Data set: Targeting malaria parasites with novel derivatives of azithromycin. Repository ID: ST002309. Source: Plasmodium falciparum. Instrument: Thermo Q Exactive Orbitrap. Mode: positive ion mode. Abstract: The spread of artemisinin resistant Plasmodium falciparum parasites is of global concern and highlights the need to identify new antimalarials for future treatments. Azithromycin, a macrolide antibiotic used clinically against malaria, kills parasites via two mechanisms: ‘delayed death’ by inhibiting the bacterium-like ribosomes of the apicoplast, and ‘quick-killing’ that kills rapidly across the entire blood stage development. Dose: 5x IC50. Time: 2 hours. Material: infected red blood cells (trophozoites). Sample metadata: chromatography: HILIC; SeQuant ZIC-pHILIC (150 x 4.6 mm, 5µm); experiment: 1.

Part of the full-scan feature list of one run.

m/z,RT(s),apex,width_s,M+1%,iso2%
168.123,348,1.5e5,49,-,-
413.859,348,7.1e4,86,-,-
302.160,348,3.0e4,11,-,-
160.097,348,3.0e4,20,-,-
446.845,349,1.6e5,123,-,-
198.076,349,3.7e4,7,-,-
87.400,349,2.8e4,11,-,-
89.060,349,2.7e4,19,-,-
873.803,350,9.9e4,89,-,-
853.793,350,6.7e4,91,-,-
250.118,350,4.9e4,118,-,-
355.063,350,4.9e4,21,-,-
173.079,350,4.3e4,25,-,-
696.818,350,4.1e4,6,-,-
486.838,350,4.0e4,108,-,-
1147.729,350,2.7e4,18,-,-
350.757,350,2.6e4,10,-,-
393.864,351,3.0e4,8,-,-
152.100,351,2.5e4,22,-,-
621.856,352,1.2e5,99,-,-
612.837,352,3.8e4,8,-,-
559.856,352,3.6e4,29,-,-
392.287,352,3.3e4,30,-,-
530.830,352,3.0e4,8,-,-
895.783,353,6.2e4,7,-,-
999.776,353,5.4e4,82,-,-
1041.767,353,4.2e4,23,-,-
622.356,353,3.7e4,8,-,-
185.042,353,2.9e4,26,-,-
1074.742,353,2.5e4,13,-,-
842.801,354,9.7e4,95,-,-
654.829,354,8.4e4,109,-,-
926.784,354,7.4e4,38,-,-
658.773,354,4.6e4,97,-,-
592.800,354,2.8e4,6,-,-
614.810,354,2.6e4,36,-,-
716.829,355,1.8e5,120,-,-
590.856,355,7.7e4,92,-,-
552.810,355,6.5e4,113,-,-
192.069,355,3.8e4,20,-,-
780.803,355,2.6e4,18,-,-
506.874,356,5.9e4,63,-,-
409.800,356,3.2e4,15,-,-
256.059,356,2.7e4,11,-,-
1094.749,357,4.0e4,97,-,-
475.874,358,3.5e4,17,-,-
212.078,358,3.1e4,16,-,-
969.274,358,2.9e4,4,-,-
632.847,359,1.8e5,119,-,-
1220.724,359,3.9e4,79,-,-
466.843,359,3.5e4,5,-,-
1010.767,360,6.2e4,92,-,-
937.776,361,4.2e4,78,-,-
957.785,362,6.4e4,97,-,-
864.788,362,3.1e4,32,-,-
1125.748,363,2.9e4,35,-,-
360.891,364,2.5e4,19,-,-
769.810,365,6.3e4,31,-,-
717.330,365,2.5e4,34,-,-
1189.723,368,3.2e4,12,-,-
876.799,369,4.0e4,107,-,-
904.830,369,3.0e4,24,-,-
747.830,371,9.1e4,102,-,-
592.802,371,2.7e4,9,-,-
738.811,372,6.4e4,107,-,-
444.874,373,2.5e4,13,-,-
700.626,376,2.7e4,37,-,-
902.814,377,2.5e4,33,-,-
874.302,378,3.0e4,22,-,-
409.298,379,6.6e4,20,66,-
432.816,379,5.3e4,21,-,-
340.761,379,2.6e4,14,-,-
192.069,380,3.2e4,6,-,-
203.139,381,9.7e4,9,-,-
134.081,381,5.0e4,8,-,-
130.086,381,5.0e4,13,-,-
124.097,381,4.5e4,6,-,-
135.101,381,3.8e4,48,-,-
276.268,381,3.6e4,8,-,-
171.101,381,3.3e4,5,-,-
447.324,381,3.3e4,10,-,-
107.070,381,3.0e4,7,-,-
198.076,381,2.6e4,5,-,-
297.155,382,6.6e4,6,-,-
233.150,382,3.8e4,9,-,-
552.264,382,3.7e4,5,-,-
256.639,382,3.1e4,4,-,-
990.757,383,3.5e4,42,-,-
832.311,383,2.8e4,14,-,-
201.123,385,4.4e4,10,-,-
284.222,385,2.9e4,91,-,-
294.036,385,2.7e4,8,-,-
1083.758,385,2.7e4,18,-,-
398.885,385,2.6e4,26,-,-
255.137,386,1.7e5,8,10,-
227.106,386,1.4e5,10,-,-
674.838,386,1.0e5,99,-,-
254.043,386,3.9e4,11,-,-
466.843,386,2.9e4,15,-,-
800.811,387,1.7e5,110,-,-
